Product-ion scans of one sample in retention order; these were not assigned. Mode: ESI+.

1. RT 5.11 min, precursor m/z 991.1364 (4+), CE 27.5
m/z 309.279 100; 1794.893 25; 1590.548 19; 307.264 12.

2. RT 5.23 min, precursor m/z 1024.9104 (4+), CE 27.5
m/z 309.280 100; 3088.979 20; 2660.686 19; 310.284 16; 707.185 15; 485.719 14; 704.232 14; 484.773 13; 365.950 12; 329.780 12.

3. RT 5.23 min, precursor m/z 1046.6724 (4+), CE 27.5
m/z 309.278 100; 1731.053 25; 1731.879 25; 1205.461 25; 3786.092 24; 753.575 19; 645.687 18; 462.084 18; 364.755 18; 288.601 15.

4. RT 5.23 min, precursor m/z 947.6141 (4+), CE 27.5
m/z 309.280 100; 310.284 31; 509.321 22; 307.265 21; 1708.922 17; 1265.747 16; 1002.164 15; 563.532 15; 342.634 13; 594.780 13; 491.186 13; 313.950 11.

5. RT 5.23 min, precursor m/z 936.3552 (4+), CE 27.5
m/z 309.279 100; 528.306 55; 472.242 54; 527.305 47; 416.181 45; 415.177 30; 732.421 28; 471.239 26; 582.242 25; 638.308 24; 676.359 24; 529.312 22; 564.235 21; 2426.779 20; 310.283 19; 621.296 18; 1110.086 16; 1741.602 16; 2504.220 16; 694.379 15; 584.367 15; 849.327 13.

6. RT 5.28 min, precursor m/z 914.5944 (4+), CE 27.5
m/z 309.279 100; 307.264 19; 1602.060 19; 310.282 18; 810.420 14; 1249.599 14; 509.259 14; 683.333 12; 283.263 12; 283.175 11; 372.715 10; 277.438 10.

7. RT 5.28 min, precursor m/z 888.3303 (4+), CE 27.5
m/z 309.279 100; 310.283 22; 534.280 17; 784.020 16; 507.070 15; 260.818 15; 413.536 14; 262.335 11.

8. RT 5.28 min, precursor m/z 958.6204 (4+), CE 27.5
m/z 309.279 100; 310.284 32; 3695.571 17; 3269.048 14; 1367.491 12; 509.196 11; 1188.055 11; 624.805 9; 320.639 8; 307.262 8.

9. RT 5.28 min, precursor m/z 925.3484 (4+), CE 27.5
m/z 309.279 100; 310.283 18; 2586.540 16; 985.591 13; 957.998 13; 459.291 12; 819.070 12.

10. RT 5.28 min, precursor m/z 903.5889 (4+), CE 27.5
m/z 309.280 100; 310.283 21; 604.254 18; 2718.250 18; 721.406 15; 689.523 14; 307.262 13; 505.060 12; 304.861 11; 319.451 11; 265.413 11; 281.987 10.

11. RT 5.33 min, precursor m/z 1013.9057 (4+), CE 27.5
m/z 309.280 100; 310.284 23; 1812.879 16; 1159.905 13.

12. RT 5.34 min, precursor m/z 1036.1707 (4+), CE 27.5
m/z 309.280 100; 310.284 37; 1594.931 17; 338.369 15; 285.080 12.

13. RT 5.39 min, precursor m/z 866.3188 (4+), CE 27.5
m/z 309.279 100; 509.163 16; 307.263 15; 310.284 14; 3399.417 13; 2827.926 13; 706.418 13; 2041.227 13; 691.821 11; 723.300 11; 561.385 10; 323.144 9; 244.210 8; 300.449 7.

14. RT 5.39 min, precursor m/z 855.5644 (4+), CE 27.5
m/z 309.280 100; 310.284 18; 1987.440 11; 1287.110 9; 1068.448 9; 688.905 9; 379.055 8; 312.045 7; 253.833 5.

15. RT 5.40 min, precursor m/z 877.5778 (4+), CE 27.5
m/z 309.279 100; 310.283 24; 1173.464 11; 1596.566 11; 432.782 8; 254.390 7.

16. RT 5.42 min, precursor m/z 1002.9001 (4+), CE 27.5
m/z 309.279 100; 310.284 16; 2929.808 11; 3406.979 10; 1930.477 9; 907.594 8; 1034.751 8; 740.711 8; 505.894 8.

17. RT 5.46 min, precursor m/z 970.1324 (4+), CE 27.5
m/z 309.279 100; 310.282 26; 1787.745 10; 1171.465 8; 562.451 7; 336.100 6.

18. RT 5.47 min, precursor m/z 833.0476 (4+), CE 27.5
m/z 309.279 100; 310.284 22; 2156.867 12; 1479.111 11; 1335.837 11; 523.081 9; 490.918 8; 338.190 8; 328.979 7; 231.002 6.

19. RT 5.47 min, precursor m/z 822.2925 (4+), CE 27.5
m/z 309.280 100; 2858.717 16; 2167.328 15; 310.282 14; 3269.766 14; 2863.831 14; 1248.591 14; 1320.966 13; 1586.508 13; 573.471 12; 1045.988 12; 1188.756 11; 934.155 11; 623.963 11; 547.250 10; 683.385 10; 284.802 8; 232.506 8.

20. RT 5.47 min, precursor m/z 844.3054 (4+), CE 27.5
m/z 309.279 100; 661.486 14; 310.282 13; 1929.112 12; 604.682 8; 756.976 8; 310.871 8; 307.263 7; 265.508 7; 430.374 7; 233.358 7.

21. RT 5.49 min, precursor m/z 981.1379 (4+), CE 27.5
m/z 309.280 100; 310.284 20; 1541.968 9; 2811.194 7; 764.342 6; 371.230 6; 327.203 6; 324.627 5.

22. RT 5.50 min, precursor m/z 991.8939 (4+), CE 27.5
m/z 309.280 100; 310.283 23; 1702.565 12; 2291.074 11; 346.230 10; 758.045 9; 355.066 8.

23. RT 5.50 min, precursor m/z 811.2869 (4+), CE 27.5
m/z 309.280 100; 310.284 18; 327.201 12; 1638.648 11; 682.940 10; 587.887 10; 426.107 10; 372.755 8; 366.460 8.

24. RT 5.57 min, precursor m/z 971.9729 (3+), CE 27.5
m/z 309.279 100; 307.263 29; 2062.828 23; 632.640 18; 202.448 16; 419.762 16.

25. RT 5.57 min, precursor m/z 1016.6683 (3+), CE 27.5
m/z 309.281 100; 307.264 29; 1363.833 21; 1082.056 20; 366.500 16; 397.945 16; 395.847 16; 399.594 15; 300.152 15; 213.038 13; 212.615 11.

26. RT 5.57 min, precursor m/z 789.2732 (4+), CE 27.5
m/z 309.279 100; 310.283 21; 1053.068 16; 1618.721 14; 815.530 14; 471.768 13; 307.264 11; 304.365 9.

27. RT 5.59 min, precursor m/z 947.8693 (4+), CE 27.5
m/z 309.280 100; 310.283 18; 1832.861 11; 611.243 9; 850.386 6; 609.480 6; 415.255 6.

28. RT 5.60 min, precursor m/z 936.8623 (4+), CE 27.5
m/z 309.279 100; 310.283 20; 843.624 8; 870.301 8; 440.775 7; 495.363 6; 303.717 6; 263.021 6.

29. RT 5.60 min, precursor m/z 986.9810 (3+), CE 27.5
m/z 309.280 100; 2122.657 26; 310.284 23; 762.808 20; 961.323 20; 530.163 16; 392.312 15.

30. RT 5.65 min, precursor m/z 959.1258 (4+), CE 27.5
m/z 309.279 100; 310.284 23; 2930.618 9; 509.110 7; 1041.791 7; 307.264 6; 327.199 6; 548.346 5; 291.547 5.

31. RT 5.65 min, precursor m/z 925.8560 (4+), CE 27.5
m/z 309.280 100; 337.275 20; 310.283 15; 2921.649 9; 753.916 9; 509.195 8; 1108.846 8; 270.134 8; 552.693 7; 387.567 6; 410.213 6; 311.287 6; 323.215 5.

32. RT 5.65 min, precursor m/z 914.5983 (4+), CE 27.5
m/z 309.279 100; 310.283 22; 1453.632 10; 488.446 9; 1116.844 9; 323.691 8; 283.262 6; 256.462 6.

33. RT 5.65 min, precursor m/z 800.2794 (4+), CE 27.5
m/z 309.279 100; 310.282 17; 2785.208 12; 2092.399 11; 1088.761 10; 1200.338 10; 884.804 10; 1672.257 9; 753.416 9; 307.266 9; 970.610 8; 222.909 8; 283.264 7; 265.253 7.

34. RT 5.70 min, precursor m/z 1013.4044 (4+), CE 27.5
m/z 309.278 100; 2743.412 32; 2775.169 31; 1475.687 31; 3350.348 30; 1015.201 29; 573.953 29; 758.702 29; 628.002 28; 1540.142 26; 550.204 25; 1066.005 25; 426.053 24; 499.764 21.

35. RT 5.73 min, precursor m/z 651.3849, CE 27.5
m/z 184.074 100; 185.078 19; 651.385 9; 86.097 4.

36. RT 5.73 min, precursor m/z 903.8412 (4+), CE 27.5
m/z 309.280 100; 1425.453 14; 1001.876 14; 310.285 13; 379.186 10; 659.360 10; 306.117 10; 318.651 9.

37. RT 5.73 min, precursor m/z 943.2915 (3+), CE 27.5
m/z 309.279 100; 307.263 22; 310.286 18; 487.783 12; 496.864 12.

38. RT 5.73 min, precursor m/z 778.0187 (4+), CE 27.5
m/z 309.280 100; 310.284 23; 2669.326 14; 1422.484 14; 576.286 12; 746.833 11; 295.999 8; 242.438 8.

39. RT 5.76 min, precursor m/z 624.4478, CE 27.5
m/z 91.955 100; 91.949 66; 455.114 47; 188.861 45; 474.228 44; 198.863 40.

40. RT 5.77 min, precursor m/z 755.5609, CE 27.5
m/z 91.953 100; 89.060 65; 649.720 36; 56.903 23.

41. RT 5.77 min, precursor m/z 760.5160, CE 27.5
m/z 148.004 100; 502.261 18; 395.258 5; 184.074 5; 520.268 4.

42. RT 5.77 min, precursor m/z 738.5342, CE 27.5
m/z 91.949 100; 91.955 78; 89.060 68; 487.433 57; 611.425 53; 346.404 52; 733.123 44; 212.243 43; 137.936 42; 309.281 42; 644.443 40; 257.243 38.

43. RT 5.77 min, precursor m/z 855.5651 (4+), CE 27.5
m/z 309.279 100; 310.283 25; 651.389 10; 994.315 9; 1013.802 9; 509.092 8; 509.021 8; 1076.044 8; 352.265 7; 427.997 6; 458.833 6; 257.894 5; 243.420 5.

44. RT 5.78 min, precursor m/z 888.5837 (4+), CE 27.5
m/z 309.279 100; 310.284 15; 2208.968 13; 938.836 11; 1107.689 11; 784.751 10.

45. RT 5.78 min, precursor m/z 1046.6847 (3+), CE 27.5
m/z 309.280 100; 1598.792 26; 310.284 24; 782.500 20; 372.839 19; 549.478 19; 568.434 17; 751.260 16; 462.781 15; 340.725 13.

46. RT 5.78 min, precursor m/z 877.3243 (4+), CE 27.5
m/z 309.280 100; 310.284 22; 673.456 14; 3095.113 13; 283.266 9; 309.120 8.

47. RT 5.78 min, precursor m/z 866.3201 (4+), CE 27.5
m/z 309.280 100; 310.282 21; 784.506 17; 1686.183 15; 1053.862 11; 438.352 9; 403.609 7.

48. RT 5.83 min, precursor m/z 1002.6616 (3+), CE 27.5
m/z 309.280 100; 310.284 27; 307.261 13; 508.856 12; 1054.966 11; 2014.472 11; 506.614 9; 570.619 8; 507.349 8; 408.122 7; 413.031 7; 456.297 7.

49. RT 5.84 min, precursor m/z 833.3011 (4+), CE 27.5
m/z 309.280 100; 310.284 15; 2852.785 13; 3044.654 10; 1502.747 10; 2748.618 10; 2967.275 9; 377.234 7.

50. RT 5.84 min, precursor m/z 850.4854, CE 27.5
m/z 782.503 100; 91.953 41; 89.060 27; 309.278 15; 133.087 14; 184.075 12; 610.319 10; 86.944 8.

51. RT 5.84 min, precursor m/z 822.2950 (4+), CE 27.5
m/z 309.279 100; 310.284 14; 2334.402 10; 639.503 8; 2210.197 8; 975.105 6; 507.213 6; 514.829 6; 230.825 5.

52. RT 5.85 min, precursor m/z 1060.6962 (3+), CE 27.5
m/z 309.280 100; 1858.103 40; 931.580 40; 1858.612 39; 1221.863 35; 616.860 35; 1254.412 35; 1751.448 34; 310.283 26.

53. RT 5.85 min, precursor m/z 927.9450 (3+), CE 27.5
m/z 309.280 100; 307.266 18; 2479.062 14; 335.320 11; 279.237 10.

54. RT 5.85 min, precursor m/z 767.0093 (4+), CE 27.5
m/z 309.281 100; 1901.638 25; 2672.780 24; 2480.572 23; 816.408 18; 438.239 17; 281.562 15; 357.122 15; 302.880 15; 344.349 14; 210.326 13.

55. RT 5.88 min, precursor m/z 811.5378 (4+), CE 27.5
m/z 309.279 100; 310.283 16; 873.529 9; 2907.874 9; 602.846 7; 508.631 6; 505.590 6; 283.265 6; 256.441 5; 235.505 5.

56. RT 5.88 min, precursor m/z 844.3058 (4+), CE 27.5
m/z 309.279 100; 310.286 20; 1078.572 13; 3191.942 12; 1402.332 12; 1212.243 12; 1543.701 10; 422.871 9; 398.073 9; 270.246 8.

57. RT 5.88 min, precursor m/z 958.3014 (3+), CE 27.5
m/z 309.279 100; 310.282 14; 2614.958 9; 2402.096 8; 307.267 7; 1281.665 7; 521.766 7; 773.649 6; 443.542 6; 478.599 5; 282.699 5; 331.037 5.

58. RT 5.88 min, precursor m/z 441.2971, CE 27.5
m/z 441.299 100; 91.952 34; 259.726 17; 117.856 14; 61.902 12; 60.072 12.

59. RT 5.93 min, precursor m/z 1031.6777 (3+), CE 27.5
m/z 309.280 100; 310.283 11; 453.745 11; 594.327 10; 323.083 8; 252.195 8; 216.444 7.

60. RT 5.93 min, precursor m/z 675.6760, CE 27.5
m/z 184.074 100; 185.078 32; 91.950 22; 338.342 18; 186.077 9; 83.086 9; 89.934 9; 290.818 8; 278.984 8; 76.041 8; 311.761 8; 62.042 7.

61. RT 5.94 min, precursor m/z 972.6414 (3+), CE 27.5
m/z 309.279 100; 1443.896 16; 1134.509 16; 2397.891 15; 709.064 14; 307.266 11; 409.858 11; 306.730 11; 281.839 9.

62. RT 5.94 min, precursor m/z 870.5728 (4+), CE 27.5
m/z 309.279 100; 3076.644 17; 3283.981 16; 593.937 15; 587.058 14; 493.959 13; 306.772 10.

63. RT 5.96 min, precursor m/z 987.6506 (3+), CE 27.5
m/z 309.279 100; 310.284 16; 1653.224 8; 1559.828 8; 691.798 6; 516.139 6; 275.615 6; 304.256 5; 240.518 5.

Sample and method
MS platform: Thermo Q Exactive Orbitrap
Run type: pooled QC
Sample: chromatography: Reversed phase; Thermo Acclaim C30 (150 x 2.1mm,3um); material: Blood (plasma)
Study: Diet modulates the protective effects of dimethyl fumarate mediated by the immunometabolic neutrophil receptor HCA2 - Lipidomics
